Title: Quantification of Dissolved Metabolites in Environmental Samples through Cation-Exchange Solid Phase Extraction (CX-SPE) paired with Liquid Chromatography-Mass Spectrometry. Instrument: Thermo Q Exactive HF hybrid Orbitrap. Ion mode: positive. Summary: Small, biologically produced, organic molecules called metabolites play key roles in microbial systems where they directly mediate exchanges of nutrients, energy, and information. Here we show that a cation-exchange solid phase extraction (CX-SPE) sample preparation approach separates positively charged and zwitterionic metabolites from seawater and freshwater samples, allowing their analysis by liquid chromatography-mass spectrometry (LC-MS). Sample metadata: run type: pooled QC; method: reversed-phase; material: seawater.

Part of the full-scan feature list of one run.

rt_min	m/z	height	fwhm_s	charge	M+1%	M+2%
0.78	315.095	5.3e5	3	-	-	-
0.78	149.038	4.6e5	3	-	-	-
0.78	279.493	3.8e5	2	-	-	-
0.78	174.034	3.7e5	3	-	-	-
0.78	128.019	3.5e5	10	-	-	-
0.78	340.155	3.1e5	3	-	-	-
0.78	144.024	3.1e5	3	-	-	-
0.78	192.976	2.9e5	8	-	-	-
0.78	149.953	2.7e5	9	-	-	-
0.78	136.062	2.0e5	5	-	-	-
0.78	149.940	1.6e5	9	-	-	-
0.78	221.017	1.4e5	5	-	-	-
0.78	549.972	1.3e5	1	-	-	-
0.78	144.037	1.3e5	4	-	-	-
0.78	192.123	1.2e5	3	-	-	-
0.78	115.050	1.2e5	4	-	-	-
0.78	134.039	1.2e5	2	-	-	-
0.78	160.055	1.1e5	1	-	-	-
0.78	272.997	1.0e5	3	-	-	-
0.78	219.029	9.9e4	2	-	-	-
0.78	207.044	9.9e4	3	-	-	-
0.78	182.081	9.0e4	6	-	-	-
0.78	151.018	7.5e4	3	-	-	-
0.79	202.993	4.7e5	3	-	-	-
0.79	190.979	4.2e5	8	-	-	-
0.79	161.050	3.7e5	4	-	-	-
0.79	321.078	3.0e5	4	-	-	-
0.79	202.029	2.6e5	4	-	-	-
0.79	165.034	2.3e5	3	-	-	-
0.79	133.032	2.2e5	5	-	-	-
0.79	320.074	1.9e5	6	-	-	-
0.79	384.159	1.6e5	3	-	-	-
0.79	135.044	1.6e5	7	-	-	-
0.79	225.996	1.6e5	5	-	-	-
0.79	247.943	1.6e5	3	-	-	-
0.79	174.953	1.3e5	9	-	-	-
0.79	139.075	1.3e5	7	-	-	-
0.79	151.950	1.3e5	7	-	-	-
0.79	94.046	1.3e5	4	-	-	-
0.79	164.030	1.2e5	4	-	-	-
0.79	223.988	1.1e5	9	-	-	-
0.79	174.985	1.1e5	2	-	-	-
0.79	277.098	1.0e5	7	-	-	-
0.79	487.179	9.8e4	2	-	-	-
0.79	317.091	9.3e4	4	-	-	-
0.79	110.522	9.0e4	6	-	-	-
0.79	159.055	9.0e4	10	-	-	-
0.79	159.006	5.8e5	8	-	-	-
0.79	97.008	5.4e5	4	-	-	-
0.79	251.125	5.3e5	2	-	-	-
0.79	369.152	4.8e5	2	-	-	-
0.79	106.992	2.9e5	10	-	-	-
0.79	266.133	1.8e5	3	-	-	-
0.79	173.014	1.6e5	4	-	-	-
0.79	168.016	1.5e5	8	-	-	-
0.79	185.023	1.5e5	7	-	-	-
0.79	155.054	1.5e5	5	-	-	-
0.79	193.989	1.4e5	6	-	-	-
0.79	147.023	1.4e5	2	-	-	-
0.79	156.024	1.4e5	2	-	-	-
0.79	356.059	1.4e5	5	-	-	-
0.79	210.019	1.3e5	4	-	-	-
0.79	100.025	1.2e5	9	-	-	-
0.79	209.965	1.1e5	8	-	-	-
0.79	168.066	1.1e5	6	-	-	-
0.79	196.048	9.4e4	7	-	-	-
0.79	133.008	9.2e4	2	-	-	-
0.79	206.102	7.3e4	3	-	-	-
0.79	152.995	7.3e4	8	-	-	-
0.80	174.087	1.5e5	3	-	-	-
0.80	185.092	1.2e5	5	-	-	-
0.80	153.055	1.1e5	23	-	-	-
0.80	431.001	9.1e4	2	-	-	-
0.80	175.108	8.9e4	8	-	-	-
0.80	413.035	4.4e5	3	-	-	-
0.80	423.019	4.2e5	3	-	-	-
0.80	397.020	1.8e5	3	-	-	-
0.80	230.037	1.5e5	3	-	-	-
0.80	415.030	1.5e5	3	-	-	-
0.80	294.000	1.1e5	5	-	-	-
0.80	441.030	1.0e5	4	-	-	-
0.80	409.013	1.0e5	2	-	-	-
0.80	169.960	6.8e4	6	-	-	-
0.80	228.105	6.7e4	6	-	-	-
0.81	432.029	4.2e5	3	-	-	-
0.81	111.039	4.1e5	6	-	-	-
0.81	395.024	2.8e5	3	-	-	-
0.81	201.033	2.6e5	5	-	-	-
0.81	122.547	2.1e5	7	-	-	-
0.81	705.104	2.0e5	3	-	-	-
0.81	278.027	1.9e5	8	-	-	-
0.81	208.039	1.9e5	6	-	-	-
0.81	330.059	1.7e5	8	-	-	-
0.81	171.084	1.6e5	2	-	-	-
0.81	285.996	1.5e5	6	-	-	-
0.81	139.988	1.4e5	7	-	-	-
0.81	163.133	1.4e5	11	-	-	-
0.81	473.005	1.2e5	4	-	-	-
0.81	166.029	1.1e5	5	-	-	-
0.81	437.008	9.3e4	1	-	-	-
0.81	104.031	7.4e4	3	-	-	-
0.81	166.086	7.3e4	4	-	-	-
0.81	149.060	7.0e4	2	-	-	-
0.81	95.061	6.8e4	6	-	-	-
0.81	218.529	5.4e5	3	-	-	-
0.81	225.523	4.7e5	3	-	-	-
0.81	125.003	3.0e5	10	-	-	-
0.81	232.527	2.5e5	3	-	-	-
0.81	266.042	2.4e5	4	-	-	-
0.81	171.993	2.3e5	7	-	-	-
0.81	100.040	2.1e5	9	-	-	-
0.81	153.074	1.9e5	3	-	-	-
0.81	173.092	1.7e5	8	-	-	-
0.81	125.043	1.7e5	4	-	-	-
0.81	176.001	1.4e5	2	-	-	-
0.81	222.961	1.2e5	6	-	-	-
0.81	229.043	1.1e5	3	-	-	-
0.81	260.505	1.0e5	3	-	-	-
0.81	115.964	9.9e4	7	-	-	-
0.81	116.977	9.1e4	8	-	-	-
0.81	153.949	8.2e4	6	-	-	-
0.81	157.085	7.9e4	3	-	-	-
0.81	252.974	7.7e4	7	-	-	-
0.81	202.107	6.9e4	3	-	-	-
0.82	216.518	5.2e5	4	-	-	-
0.82	316.100	1.9e5	2	-	-	-
0.82	171.055	1.8e5	8	-	-	-
0.82	111.021	1.6e5	7	-	-	-
0.82	365.035	1.3e5	2	-	-	-
0.82	198.037	1.2e5	2	-	-	-
0.82	158.045	1.0e5	2	-	-	-
0.82	224.504	9.4e4	2	-	-	-
0.82	130.967	1.5e5	8	-	-	-
0.82	169.977	1.0e5	4	-	-	-
0.82	193.089	7.2e4	1	-	-	-
0.83	246.091	4.6e5	5	-	-	-
0.83	294.118	4.1e5	3	-	-	-
0.83	155.082	2.2e5	4	-	-	-
0.83	148.977	1.9e5	7	-	-	-
0.83	103.087	1.0e5	4	-	-	-
0.83	221.059	9.1e4	7	-	-	-
0.83	186.076	7.7e4	2	-	-	-
0.83	153.127	6.8e4	5	-	-	-
0.83	114.972	1.4e5	7	-	-	-
0.83	139.982	8.6e4	5	-	-	-
0.83	240.026	6.7e4	4	-	-	-
0.84	128.951	1.9e5	7	-	-	-
0.84	164.062	1.3e5	4	-	-	-
0.84	273.127	1.2e5	5	-	-	-
0.84	122.097	6.4e4	5	-	-	-
0.84	199.988	2.4e5	5	-	-	-
0.84	102.536	1.7e5	7	-	-	-
0.84	99.081	1.5e5	16	-	-	-
0.84	101.116	8.5e4	4	-	-	-
0.84	260.001	8.3e4	4	-	-	-
0.84	158.118	7.4e4	5	-	-	-
0.85	391.284	1.7e5	14	-	-	-
0.85	99.532	1.5e5	6	-	-	-
0.85	223.097	1.2e5	48	-	-	-
0.85	218.975	2.8e5	7	-	-	-
0.85	192.160	1.6e5	4	-	-	-
0.85	339.069	1.3e5	7	-	-	-
0.85	100.510	7.3e4	2	-	-	-
0.86	124.097	1.5e5	6	-	-	-
0.86	107.071	1.4e5	6	-	-	-
0.86	102.531	8.9e4	3	-	-	-
0.86	312.117	8.8e4	3	-	-	-
0.86	145.076	8.6e4	6	-	-	-
0.86	236.985	7.6e4	3	-	-	-
0.86	233.060	7.1e4	2	-	-	-
0.87	140.067	3.4e5	3	-	-	-
0.87	172.956	3.0e5	9	-	-	-
0.87	176.972	1.6e5	5	-	-	-
0.87	255.011	1.6e5	7	-	-	-
0.87	191.023	1.4e5	3	-	-	-
0.87	255.056	1.3e5	4	-	-	-
0.87	608.089	1.1e5	6	-	-	-
0.87	129.979	1.0e5	6	-	-	-
0.87	167.549	9.7e4	7	-	-	-
0.87	98.072	7.3e4	1	-	-	-
0.87	180.984	7.0e4	3	-	-	-
0.87	267.534	6.7e4	2	-	-	-
0.87	186.956	2.0e5	6	-	-	-
0.87	134.987	1.3e5	9	-	-	-
0.87	284.002	1.2e5	3	-	-	-
0.87	264.012	9.0e4	3	-	-	-
0.87	493.034	6.9e4	3	-	-	-
0.88	164.062	4.5e5	3	-	-	-
0.88	282.147	3.5e5	2	-	-	-
0.88	96.053	3.3e5	174	-	-	-
0.88	98.091	2.4e5	2	-	-	-
0.88	303.122	1.2e5	2	-	-	-
0.88	184.986	7.4e4	5	-	-	-
0.88	386.085	7.2e4	3	-	-	-
0.88	205.089	7.1e4	2	-	-	-
0.88	99.056	4.1e5	2	-	-	-
0.88	149.023	3.4e5	12	-	-	-
0.88	370.056	1.9e5	2	-	-	-
0.88	120.981	1.4e5	3	-	-	-
0.88	195.959	1.3e5	7	-	-	-
0.88	199.127	1.2e5	2	-	-	-
0.89	126.091	2.0e5	6	-	-	-
0.89	286.159	1.7e5	1	-	-	-
0.89	279.980	1.5e5	2	-	-	-
0.89	206.040	1.3e5	6	-	-	-
0.89	90.948	1.2e5	70	-	-	-
0.89	295.006	1.2e5	2	-	-	-
0.89	289.096	1.0e5	2	-	-	-
0.89	118.050	9.8e4	6	-	-	-
0.89	185.154	6.9e4	5	-	-	-
0.89	169.122	6.9e4	5	-	-	-
0.89	219.047	4.6e5	167	-	-	-
0.89	173.003	2.5e5	4	-	-	-
0.89	205.002	2.2e5	2	-	-	-
0.89	132.536	1.4e5	6	-	-	-
0.89	256.964	1.3e5	2	-	-	-
0.89	160.035	1.1e5	4	-	-	-
0.89	184.170	1.0e5	6	-	-	-
0.89	360.033	9.6e4	1	-	-	-
0.89	354.068	8.4e4	1	-	-	-
0.89	212.041	8.4e4	2	-	-	-
0.89	240.995	7.8e4	4	-	-	-
0.90	209.024	4.1e5	3	-	-	-
0.90	223.039	3.8e5	6	-	-	-
0.90	134.118	3.5e5	2	-	-	-
0.90	186.991	3.2e5	2	-	-	-
0.90	228.018	1.8e5	5	-	-	-
0.90	356.011	1.7e5	2	-	-	-
0.90	188.030	1.5e5	5	-	-	-
0.90	129.066	1.1e5	3	-	-	-
0.90	181.029	9.9e4	4	-	-	-
0.90	219.008	6.4e4	3	-	-	-
0.90	109.521	5.8e5	2	-	-	-
0.90	176.055	5.8e5	2	-	-	-
0.90	142.526	4.3e5	2	-	-	-
0.90	197.985	4.2e5	2	-	-	-
0.90	125.079	3.8e5	1	-	-	-
0.90	135.023	3.4e5	2	-	-	-
0.90	158.045	3.2e5	2	-	-	-
0.90	345.049	3.0e5	1	-	-	-
0.90	150.055	2.8e5	2	-	-	-
0.90	122.013	2.6e5	1	-	-	-
0.90	143.118	2.6e5	2	-	-	-
0.90	114.085	2.6e5	2	-	-	-
0.90	239.011	2.5e5	2	-	-	-
0.90	284.044	2.5e5	2	-	-	-
0.90	201.034	2.4e5	2	-	-	-
0.90	99.068	2.3e5	1	-	-	-
0.90	91.510	2.3e5	1	-	-	-
0.90	184.046	2.0e5	2	-	-	-
0.90	299.009	1.9e5	1	-	-	-
0.90	245.051	1.9e5	1	-	-	-
0.90	274.038	1.9e5	1	-	-	-
0.90	127.087	1.9e5	2	-	-	-
0.90	202.964	1.8e5	2	-	-	-
0.90	227.040	1.7e5	1	-	-	-
0.90	158.039	1.6e5	3	-	-	-
0.90	142.123	1.6e5	1	-	-	-
0.90	147.003	1.6e5	2	-	-	-
0.90	189.024	1.6e5	2	-	-	-
0.90	198.051	1.6e5	3	-	-	-
0.90	127.050	1.5e5	1	-	-	-
0.90	210.076	1.5e5	3	-	-	-
0.90	198.037	1.5e5	2	-	-	-
0.90	231.134	1.5e5	1	-	-	-
0.90	199.108	1.4e5	3	-	-	-
0.90	157.097	1.4e5	3	-	-	-
0.90	215.996	1.2e5	1	-	-	-
0.90	192.552	1.1e5	1	-	-	-
0.90	219.134	1.1e5	2	-	-	-
0.90	140.107	1.0e5	2	-	-	-
0.91	121.029	5.9e5	2	-	-	-
0.91	186.034	5.7e5	6	-	-	-
0.91	138.091	5.5e5	2	-	-	-
0.91	216.033	4.2e5	1	-	-	-
0.91	158.081	3.5e5	2	-	-	-
0.91	101.108	3.3e5	2	-	-	-
0.91	284.186	3.3e5	2	-	-	-
0.91	126.055	3.3e5	2	-	-	-
0.91	258.109	3.0e5	2	-	-	-
0.91	251.051	3.0e5	1	-	-	-
0.91	263.043	2.9e5	1	-	-	-
0.91	172.097	2.8e5	2	-	-	-
0.91	268.154	2.8e5	2	-	-	-
0.91	316.100	2.7e5	1	-	-	-
0.91	97.042	2.5e5	1	-	-	-
0.91	284.099	2.5e5	1	-	-	-
0.91	168.066	2.4e5	2	-	-	-
0.91	141.066	2.4e5	1	-	-	-
0.91	156.102	2.3e5	2	-	-	-
0.91	170.081	2.0e5	2	-	-	-
0.91	176.092	1.8e5	2	-	-	-
0.91	173.100	1.7e5	1	-	-	-
0.91	170.118	1.7e5	6	-	-	-
0.91	158.092	1.6e5	1	-	-	-
0.91	227.103	1.6e5	2	-	-	-
0.91	213.123	1.5e5	3	-	-	-
0.91	185.092	1.4e5	2	-	-	-
0.91	169.097	1.4e5	1	-	-	-
0.91	137.071	1.3e5	2	-	-	-
0.91	162.076	1.2e5	1	-	-	-
0.91	184.133	9.9e4	2	-	-	-
0.91	113.031	4.0e5	2	-	-	-
0.91	231.045	3.6e5	1	-	-	-
0.91	387.044	3.6e5	2	-	-	-
0.91	285.070	3.5e5	2	-	-	-
0.91	181.108	3.4e5	2	-	-	-
0.91	112.051	3.4e5	2	-	-	-
0.91	158.118	3.0e5	2	-	-	-
0.91	369.033	2.8e5	2	-	-	-
0.91	186.076	2.6e5	2	-	-	-
0.91	190.107	2.2e5	5	-	-	-
0.91	208.097	2.1e5	2	-	-	-
0.91	144.066	2.0e5	2	-	-	-
0.91	448.050	1.9e5	1	-	-	-
0.91	141.028	1.8e5	1	-	-	-
0.91	211.108	1.8e5	1	-	-	-
0.91	112.076	1.8e5	26	-	-	-
0.91	175.018	1.7e5	2	-	-	-
0.91	93.045	1.6e5	1	-	-	-
0.91	269.055	1.5e5	1	-	-	-
0.91	450.058	1.5e5	1	-	-	-
0.91	208.154	1.4e5	1	-	-	-
0.91	229.118	1.4e5	3	-	-	-
0.91	187.108	1.1e5	2	-	-	-
0.91	241.118	1.0e5	3	-	-	-
0.92	259.013	5.0e5	2	-	-	-
0.92	337.989	4.2e5	2	-	-	-
0.92	265.053	3.9e5	2	-	-	-
0.92	346.557	3.6e5	2	-	-	-
0.92	691.102	3.3e5	2	-	-	-
0.92	105.049	3.3e5	2	-	-	-
0.92	482.000	3.1e5	2	-	-	-
0.92	263.034	3.1e5	2	-	-	-
0.92	99.018	3.1e5	2	-	-	-
0.92	385.038	2.9e5	2	-	-	-
0.92	464.048	2.9e5	1	-	-	-
0.92	142.086	2.9e5	3	-	-	-
0.92	140.071	2.7e5	2	-	-	-
0.92	165.066	2.6e5	1	-	-	-
0.92	104.071	2.4e5	3	-	-	-
0.92	98.012	2.3e5	1	-	-	-
0.92	281.045	2.1e5	2	-	-	-
0.92	366.037	2.0e5	1	-	-	-
0.92	110.526	2.0e5	2	-	-	-
0.92	184.028	1.8e5	2	-	-	-
0.92	183.038	1.6e5	2	-	-	-
0.92	115.038	1.6e5	1	-	-	-
0.92	200.128	1.6e5	3	-	-	-
0.92	216.123	1.5e5	2	-	-	-
0.92	210.113	1.4e5	9	-	-	-
0.92	225.087	1.4e5	2	-	-	-
0.92	144.138	1.3e5	3	-	-	-
0.92	260.107	1.3e5	1	-	-	-
0.92	211.071	1.2e5	2	-	-	-
0.92	178.123	1.2e5	2	-	-	-
0.92	238.107	1.2e5	3	-	-	-
0.92	212.128	1.0e5	4	-	-	-
0.92	167.081	1.0e5	4	-	-	-
0.92	189.007	9.2e4	2	-	-	-
0.92	403.042	6.0e5	2	-	-	-
0.92	322.017	5.9e5	2	-	-	-
0.92	122.033	4.2e5	2	-	-	-
0.92	104.043	4.0e5	2	-	-	-
0.92	399.017	3.7e5	2	-	-	-
0.92	97.076	3.4e5	2	-	-	-
0.92	283.058	3.2e5	2	-	-	-
0.92	128.030	3.1e5	2	-	-	-
0.92	236.149	2.8e5	1	-	-	-
0.92	275.007	2.7e5	2	-	-	-
0.92	480.043	2.6e5	1	-	-	-
0.92	261.028	2.6e5	2	-	-	-
0.92	125.060	2.1e5	5	-	-	-
0.92	245.981	2.0e5	2	-	-	-
0.92	139.538	2.0e5	2	-	-	-
0.92	283.054	1.8e5	2	-	-	-
0.92	219.044	1.8e5	2	-	-	-
0.92	287.079	1.8e5	1	-	-	-
0.92	103.036	1.6e5	2	-	-	-
0.92	197.027	1.4e5	2	-	-	-
0.92	305.090	1.3e5	1	-	-	-
0.92	198.113	1.3e5	3	-	-	-
0.92	233.150	1.3e5	2	-	-	-
0.92	99.031	1.2e5	2	-	-	-
0.92	218.047	1.1e5	1	-	-	-
0.93	101.024	4.6e5	2	-	-	-
0.93	207.008	4.0e5	2	-	-	-
0.93	211.033	3.4e5	3	-	-	-
0.93	179.017	2.8e5	3	-	-	-
0.93	133.541	2.8e5	2	-	-	-
0.93	301.065	2.6e5	2	-	-	-
0.93	363.044	2.5e5	2	-	-	-
0.93	131.039	2.3e5	2	-	-	-
0.93	174.991	2.3e5	2	-	-	-
0.93	234.049	2.3e5	2	-	-	-
0.93	313.007	2.1e5	2	-	-	-
0.93	112.040	2.1e5	3	-	-	-
0.93	98.024	2.1e5	2	-	-	-
0.93	252.060	2.1e5	2	-	-	-
0.93	340.028	1.8e5	2	-	-	-
